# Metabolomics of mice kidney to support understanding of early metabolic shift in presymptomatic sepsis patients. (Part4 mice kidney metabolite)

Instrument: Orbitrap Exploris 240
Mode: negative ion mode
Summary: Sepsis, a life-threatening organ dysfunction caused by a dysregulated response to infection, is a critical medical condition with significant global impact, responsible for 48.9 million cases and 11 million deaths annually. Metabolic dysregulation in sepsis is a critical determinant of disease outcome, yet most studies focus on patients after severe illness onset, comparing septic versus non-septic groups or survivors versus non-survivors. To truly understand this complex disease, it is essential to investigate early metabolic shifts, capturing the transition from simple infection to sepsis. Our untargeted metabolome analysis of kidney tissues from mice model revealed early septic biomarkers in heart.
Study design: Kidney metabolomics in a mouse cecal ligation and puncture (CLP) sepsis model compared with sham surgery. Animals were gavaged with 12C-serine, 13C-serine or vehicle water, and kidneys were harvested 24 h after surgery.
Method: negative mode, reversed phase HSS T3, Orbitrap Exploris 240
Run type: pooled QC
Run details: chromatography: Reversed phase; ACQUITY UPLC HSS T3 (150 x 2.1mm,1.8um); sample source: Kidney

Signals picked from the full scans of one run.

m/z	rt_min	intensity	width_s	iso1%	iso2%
873.458	7.02	6.1e4	3	-	-
503.180	7.03	3.8e5	3	-	-
425.163	7.03	2.8e5	3	-	-
389.186	7.03	2.2e5	3	-	-
644.345	7.03	2.1e5	3	28	-
204.067	7.03	1.9e5	3	-	-
452.182	7.03	1.7e5	3	18	-
443.288	7.03	1.5e5	3	-	-
427.160	7.03	1.1e5	3	-	-
770.368	7.03	9.1e4	3	77	-
229.108	7.03	7.8e4	3	-	-
261.134	7.03	7.5e4	3	-	-
448.170	7.03	6.2e4	3	-	-
408.214	7.04	1.1e5	3	-	-
476.201	7.04	1.0e5	3	-	-
439.293	7.04	9.6e4	3	-	-
228.124	7.04	8.0e4	4	-	-
519.208	7.04	6.7e4	3	-	-
303.102	7.04	6.0e4	3	-	-
374.211	7.05	4.0e5	3	18	-
488.205	7.05	1.7e5	3	25	18
157.087	7.05	8.2e4	4	-	-
559.242	7.05	7.9e4	3	-	-
410.189	7.05	7.2e4	3	-	-
225.008	7.05	6.8e4	4	-	-
255.052	7.05	6.1e4	5	-	-
217.108	7.06	2.8e5	4	12	-
822.404	7.06	1.3e5	3	56	-
812.375	7.06	9.6e4	3	-	-
204.030	7.06	7.8e4	3	-	-
839.396	7.06	7.6e4	3	-	-
890.392	7.06	7.1e4	3	-	-
376.224	7.07	1.7e5	6	28	-
463.220	7.07	1.1e5	3	-	-
392.183	7.07	9.7e4	3	-	-
514.325	7.07	7.8e4	3	-	-
364.188	7.07	7.3e4	3	-	-
487.306	7.07	6.3e4	3	-	-
901.416	7.08	2.6e5	3	111	-
405.214	7.08	1.3e5	3	-	-
285.080	7.08	7.3e4	3	-	-
398.172	7.08	6.8e4	3	-	-
182.989	7.08	6.7e4	8	-	-
516.305	7.08	6.1e4	4	-	-
555.301	7.09	1.3e5	3	-	-
287.056	7.09	1.1e5	3	-	-
363.166	7.09	1.1e5	3	-	-
255.087	7.09	1.0e5	3	-	-
230.986	7.09	9.1e4	3	-	-
470.298	7.09	8.5e4	3	-	-
584.291	7.09	7.7e4	3	-	-
348.193	7.09	7.7e4	3	-	-
483.238	7.11	3.7e5	3	23	24
493.267	7.11	3.6e5	3	27	-
227.093	7.11	3.3e5	3	-	-
144.045	7.11	3.3e5	3	-	-
510.257	7.11	2.3e5	3	28	-
447.261	7.11	2.2e5	3	25	-
836.411	7.11	1.2e5	3	73	-
378.203	7.11	1.2e5	3	-	-
506.244	7.11	8.3e4	3	-	-
261.134	7.12	3.0e5	3	-	-
656.295	7.12	1.0e5	3	-	-
184.098	7.12	9.1e4	3	-	-
574.347	7.12	8.7e4	3	-	-
642.333	7.12	7.2e4	3	-	-
197.082	7.12	6.6e4	3	-	-
588.306	7.12	6.2e4	3	-	-
796.908	7.13	1.1e5	3	89	-
578.279	7.13	8.7e4	3	36	-
528.340	7.13	6.4e4	3	-	-
541.282	7.14	4.1e5	3	29	-
568.299	7.14	2.9e5	3	29	-
505.303	7.14	2.9e5	3	31	-
843.902	7.14	2.3e5	3	94	-
551.308	7.14	2.1e5	3	29	-
564.287	7.14	1.9e5	3	-	-
688.389	7.14	7.7e4	3	-	-
463.270	7.14	7.1e4	6	-	-
473.298	7.14	6.6e4	5	-	-
556.335	7.14	6.4e4	3	-	-
443.288	7.15	9.1e4	3	-	-
546.341	7.15	7.6e4	4	-	-
955.517	7.15	6.2e4	2	56	-
486.207	7.16	2.6e5	3	27	-
513.305	7.16	8.2e4	3	-	-
627.298	7.16	8.0e4	3	-	-
408.191	7.16	7.9e4	3	-	-
549.282	7.16	7.2e4	3	-	-
875.468	7.16	6.6e4	4	62	-
356.255	7.17	3.1e5	8	24	-
498.330	7.17	1.9e5	3	-	-
470.248	7.17	1.1e5	8	-	-
435.209	7.17	7.1e4	3	-	-
239.093	7.18	4.5e5	3	14	-
832.426	7.18	2.3e5	3	103	-
490.217	7.18	2.3e5	3	-	-
116.035	7.18	7.9e4	3	-	-
151.113	7.18	7.5e4	3	-	-
342.240	7.19	1.1e5	3	-	-
388.245	7.19	9.8e4	3	-	-
195.103	7.19	8.5e4	3	-	-
727.333	7.19	7.7e4	3	-	-
141.092	7.19	6.5e4	3	-	-
415.236	7.19	6.5e4	3	-	-
649.316	7.19	6.1e4	3	-	-
527.270	7.20	1.7e5	3	26	-
721.357	7.20	1.2e5	3	-	-
789.344	7.20	1.2e5	3	39	-
459.283	7.20	1.1e5	3	25	-
449.254	7.20	1.0e5	3	-	-
413.277	7.20	8.9e4	5	-	-
738.347	7.20	8.9e4	3	-	-
476.273	7.20	8.2e4	3	-	-
711.328	7.20	7.3e4	3	-	-
243.124	7.22	1.5e5	5	-	-
529.249	7.22	1.3e5	4	-	-
335.110	7.22	8.2e4	3	-	-
415.256	7.22	7.4e4	5	-	-
774.419	7.23	6.7e4	3	-	-
635.341	7.23	6.4e4	3	-	-
543.265	7.23	5.9e4	3	-	-
211.098	7.24	3.5e5	4	11	-
406.198	7.24	2.7e5	3	25	-
255.066	7.24	1.7e5	3	-	-
167.108	7.24	8.2e4	5	-	-
575.270	7.24	8.1e4	3	-	-
507.283	7.24	6.4e4	3	-	-
185.082	7.25	1.4e5	5	-	-
935.489	7.25	1.3e5	3	55	-
183.005	7.25	1.2e5	3	-	-
597.326	7.25	9.5e4	3	28	-
925.460	7.25	6.9e4	3	-	-
484.153	7.26	3.1e5	3	18	-
390.240	7.26	2.3e5	4	26	-
249.032	7.26	1.1e5	3	-	-
299.935	7.27	3.6e5	3	-	-
301.931	7.27	1.1e5	4	-	-
247.963	7.27	7.6e4	3	-	-
725.406	7.27	6.6e4	3	-	-
209.079	7.28	9.7e4	3	-	-
299.096	7.28	7.7e4	3	-	-
471.283	7.28	7.4e4	3	-	-
803.916	7.28	7.0e4	3	120	-
270.020	7.28	6.7e4	3	-	-
224.027	7.29	3.2e5	3	-	-
225.025	7.29	2.5e5	3	-	-
329.927	7.29	2.0e5	3	-	-
125.097	7.29	1.7e5	3	-	-
482.055	7.29	1.6e5	3	-	-
503.309	7.29	1.4e5	3	-	-
571.296	7.29	1.3e5	2	35	-
242.038	7.29	1.2e5	3	-	-
287.044	7.29	1.1e5	3	-	-
225.008	7.29	1.0e5	5	-	-
243.036	7.29	9.9e4	3	-	-
332.020	7.29	7.8e4	3	-	-
287.023	7.29	7.8e4	3	-	-
331.924	7.29	7.7e4	3	-	-
493.280	7.29	7.3e4	3	-	-
277.016	7.29	6.7e4	3	-	-
186.114	7.30	2.6e5	3	14	-
457.304	7.30	8.0e4	3	-	-
510.330	7.30	6.2e4	3	-	-
503.252	7.33	2.7e5	3	-	-
555.302	7.33	1.6e5	3	35	-
487.314	7.33	1.6e5	3	-	-
477.286	7.33	1.6e5	3	-	-
348.051	7.33	1.1e5	3	-	-
441.308	7.33	9.6e4	3	-	-
402.261	7.34	2.3e5	3	26	-
356.255	7.34	2.0e5	3	19	-
392.232	7.34	1.3e5	3	-	-
470.249	7.34	7.0e4	3	-	-
717.394	7.35	1.2e5	3	52	-
734.410	7.35	1.1e5	3	-	-
885.509	7.35	5.9e4	3	-	-
303.145	7.36	6.8e4	3	-	-
214.145	7.37	2.2e5	3	-	-
271.061	7.37	1.9e5	3	-	-
656.295	7.37	1.2e5	3	-	-
834.441	7.37	9.4e4	3	50	-
253.192	7.38	3.6e5	3	17	-
253.051	7.38	1.7e5	3	-	-
199.098	7.38	1.2e5	5	-	-
236.096	7.39	2.7e5	3	-	-
69.493	7.39	1.1e5	2	-	-
357.196	7.39	1.0e5	3	-	-
255.062	7.39	9.8e4	3	-	-
371.255	7.39	7.4e4	3	-	-
224.027	7.40	2.6e5	3	-	-
225.025	7.40	2.6e5	3	-	-
757.381	7.40	1.8e5	3	40	-
375.933	7.40	1.6e5	3	-	-
241.073	7.40	1.4e5	3	-	-
73.491	7.40	1.1e5	3	-	-
357.966	7.40	1.0e5	2	-	-
242.038	7.40	9.3e4	3	-	-
243.036	7.40	7.7e4	3	-	-
771.359	7.40	7.4e4	3	-	-
225.008	7.40	7.0e4	5	-	-
69.605	7.40	6.2e4	3	-	-
377.929	7.40	6.0e4	3	-	-
287.198	7.41	2.2e5	3	-	-
668.385	7.42	7.3e4	2	-	-
309.101	7.44	3.9e5	3	13	-
210.077	7.44	7.5e4	2	-	-
299.026	7.46	3.3e5	3	-	-
415.954	7.46	6.7e4	3	-	-
431.030	7.46	6.1e4	3	-	-
300.026	7.46	6.0e4	3	-	-
569.317	7.48	2.3e5	3	29	-
501.330	7.48	2.1e5	3	31	-
491.301	7.48	1.4e5	3	28	30
455.324	7.48	1.3e5	3	24	-
386.230	7.48	1.3e5	3	-	-
518.320	7.48	1.2e5	3	25	-
500.223	7.48	8.5e4	3	-	-
165.979	7.49	2.5e5	3	-	-
159.103	7.49	8.2e4	3	-	-
601.340	7.50	7.2e4	3	-	-
213.113	7.51	1.2e5	3	-	-
287.044	7.51	7.4e4	3	-	-
168.103	7.51	7.0e4	3	-	-
435.958	7.53	1.3e5	3	-	-
225.150	7.53	1.1e5	3	-	-
271.155	7.54	1.9e5	3	-	-
655.368	7.54	6.4e4	3	-	-
269.085	7.54	6.0e4	3	-	-
518.179	7.55	1.8e5	3	-	-
185.118	7.55	8.3e4	3	-	-
440.163	7.55	7.2e4	3	-	-
294.065	7.55	7.2e4	3	-	-
467.182	7.55	7.1e4	3	-	-
190.949	7.55	6.8e4	3	-	-
228.161	7.56	3.4e5	3	-	-
188.951	7.56	9.6e4	3	-	-
916.518	7.56	7.7e4	3	-	-
144.962	7.56	7.1e4	3	-	-
269.046	7.57	7.4e4	3	-	-
417.213	7.58	1.0e5	4	-	-
257.176	7.58	6.2e4	3	-	-
250.976	7.59	1.8e5	3	-	-
345.155	7.59	1.3e5	3	-	-
134.988	7.59	1.1e5	5	-	-
287.150	7.59	8.2e4	3	-	-
152.035	7.59	8.1e4	3	-	-
309.101	7.61	4.2e5	3	15	-
221.082	7.64	9.8e4	3	-	-
119.908	7.65	8.2e4	16	-	-
399.977	7.65	8.0e4	13	-	-
568.408	7.66	4.2e5	3	37	-
631.404	7.66	3.8e5	3	34	-
604.385	7.66	3.7e5	3	34	33
627.391	7.66	3.0e5	3	27	-
384.861	7.66	7.4e4	80	-	-
227.129	7.67	6.4e4	9	-	-
215.129	7.68	4.0e5	3	-	-
125.873	7.68	3.8e5	6	-	-
299.198	7.68	3.2e5	3	22	-
431.229	7.68	1.8e5	4	28	-
413.192	7.68	6.0e4	3	-	-
373.045	7.69	6.0e4	5	-	-
329.085	7.70	9.6e4	3	-	-
387.099	7.72	1.8e5	3	-	-
199.134	7.72	1.4e5	3	-	-
173.118	7.72	9.9e4	6	-	-
371.104	7.72	7.5e4	2	-	-
298.047	7.74	3.4e5	3	-	-
299.044	7.74	2.3e5	3	-	-
315.058	7.74	1.7e5	3	-	-
223.028	7.74	1.7e5	3	-	-
281.027	7.74	1.6e5	3	-	-
429.051	7.74	1.4e5	3	-	-
411.979	7.74	1.2e5	3	-	-
426.953	7.74	1.2e5	3	-	-
316.948	7.76	1.2e5	80	-	-
133.907	7.76	6.6e4	9	-	-
416.207	7.77	8.5e4	3	-	-
158.979	7.78	1.2e5	100	-	-
253.144	7.78	1.1e5	3	-	-
459.980	7.79	3.1e5	3	-	-
462.877	7.80	1.0e5	35	-	-
193.087	7.80	8.2e4	3	-	-
598.854	7.80	6.2e4	19	-	-
129.976	7.81	1.0e5	46	-	-
363.924	7.82	4.4e5	3	20	62
394.890	7.82	4.1e5	63	-	-
321.982	7.82	3.7e5	3	-	-
371.958	7.82	3.5e5	3	-	-
326.903	7.82	3.5e5	84	-	-
355.029	7.82	3.1e5	3	-	-
427.989	7.82	2.5e5	3	29	-
386.931	7.82	2.0e5	3	-	-
447.980	7.82	1.9e5	3	-	-
484.915	7.82	1.9e5	3	-	-
618.763	7.82	1.6e5	81	-	-
433.964	7.82	1.4e5	3	-	-
328.956	7.82	1.2e5	3	-	-
417.960	7.82	1.2e5	3	-	-
338.984	7.82	1.1e5	3	-	-
686.752	7.82	7.2e4	66	-	-
441.941	7.82	6.4e4	3	-	-
451.969	7.83	4.4e5	3	30	-
370.003	7.83	2.7e5	3	-	-
400.972	7.83	2.5e5	3	-	-
239.060	7.83	1.9e5	3	-	-
377.946	7.83	1.8e5	3	-	-
594.217	7.83	1.1e5	3	-	-
223.028	7.83	1.1e5	4	-	-
359.974	7.83	8.1e4	3	-	-
367.919	7.83	6.6e4	3	-	-
584.188	7.83	6.2e4	3	-	-
601.762	7.83	6.1e4	71	-	-
133.906	7.86	9.1e4	8	-	-
610.809	7.86	6.1e4	47	-	-
315.229	7.87	8.2e4	3	-	-
316.875	7.89	8.0e4	80	-	-
315.181	7.90	9.4e4	3	-	-
459.980	7.91	1.5e5	3	-	-
420.250	7.91	1.5e5	3	-	-
437.240	7.91	8.9e4	3	-	-
452.923	7.91	6.3e4	29	-	-
443.949	7.92	8.2e4	3	-	-
608.809	7.94	9.8e4	76	-	-
676.797	7.94	5.9e4	69	-	-
438.098	7.97	2.0e5	3	-	-
223.134	7.97	9.8e4	3	-	-
430.067	7.97	6.9e4	3	-	-
428.070	7.98	2.0e5	3	-	-
418.041	7.98	1.0e5	3	-	-
239.067	7.98	8.5e4	5	-	-
407.169	7.98	7.6e4	3	-	-
223.901	7.98	7.2e4	16	-	-
435.206	7.99	9.6e4	3	-	-
304.908	8.00	9.0e4	40	-	-
620.763	8.00	8.6e4	81	-	-
470.838	8.00	6.5e4	32	-	-
239.129	8.02	2.6e5	3	-	-
195.139	8.02	1.2e5	3	-	-
530.867	8.02	6.6e4	76	-	-
473.996	8.03	3.1e5	7	29	-
331.249	8.03	2.4e5	3	-	-
463.967	8.03	1.3e5	7	-	-
384.935	8.03	7.1e4	61	-	-
465.964	8.03	6.2e4	6	-	-
429.988	8.05	3.8e5	3	25	-
419.959	8.05	2.7e5	3	-	-
243.160	8.05	1.5e5	3	-	-
421.956	8.05	1.4e5	3	-	-
401.993	8.05	1.3e5	3	-	-
194.082	8.05	9.3e4	3	-	-
416.008	8.05	8.2e4	3	-	-
148.919	8.06	6.6e4	71	-	-
236.929	8.09	1.5e5	44	-	-
660.168	8.09	9.0e4	3	-	-
190.934	8.09	6.4e4	57	-	-
338.859	8.10	2.5e5	83	-	-
601.323	8.10	1.1e5	3	-	-
487.994	8.10	8.2e4	4	-	-
390.044	8.11	3.6e5	3	-	-
380.015	8.11	3.0e5	3	-	-
344.038	8.11	1.5e5	3	-	-
334.010	8.11	1.5e5	3	-	-
362.049	8.11	1.2e5	3	-	-
322.878	8.11	1.1e5	66	-	-
346.054	8.12	2.6e5	4	25	-
336.025	8.12	2.0e5	3	-	-
143.935	8.12	1.8e5	55	-	-
227.165	8.12	1.1e5	3	-	-
131.952	8.12	1.1e5	53	-	-
223.901	8.12	9.7e4	11	-	-
382.012	8.12	8.4e4	3	-	-
439.889	8.12	6.8e4	69	-	-
338.022	8.12	6.4e4	3	-	-
394.085	8.12	6.2e4	3	-	-
219.951	8.13	1.2e5	15	-	-
411.881	8.13	5.9e4	53	-	-
411.305	8.14	2.0e5	3	26	-
457.311	8.14	1.4e5	3	-	-
540.821	8.17	1.7e5	80	-	-
476.776	8.17	1.3e5	96	-	-
340.854	8.18	9.0e4	83	-	-
187.861	8.18	6.3e4	66	-	-
440.886	8.18	6.2e4	75	-	-
189.932	8.20	8.8e4	69	-	-
229.874	8.20	8.5e4	57	-	-
289.934	8.23	2.6e5	52	-	-
253.919	8.23	1.6e5	57	-	-
371.901	8.23	9.5e4	72	-	-
222.950	8.23	9.3e4	38	-	-
656.715	8.23	9.1e4	36	-	-
375.843	8.23	6.8e4	49	-	-
589.762	8.23	6.1e4	60	-	-
242.082	8.23	6.0e4	3	-	-
101.941	8.24	4.2e5	58	-	-
352.853	8.24	3.3e5	7	-	-
194.082	8.24	3.1e5	3	-	-
200.859	8.24	2.6e5	3	-	-
238.937	8.24	1.4e5	14	-	-
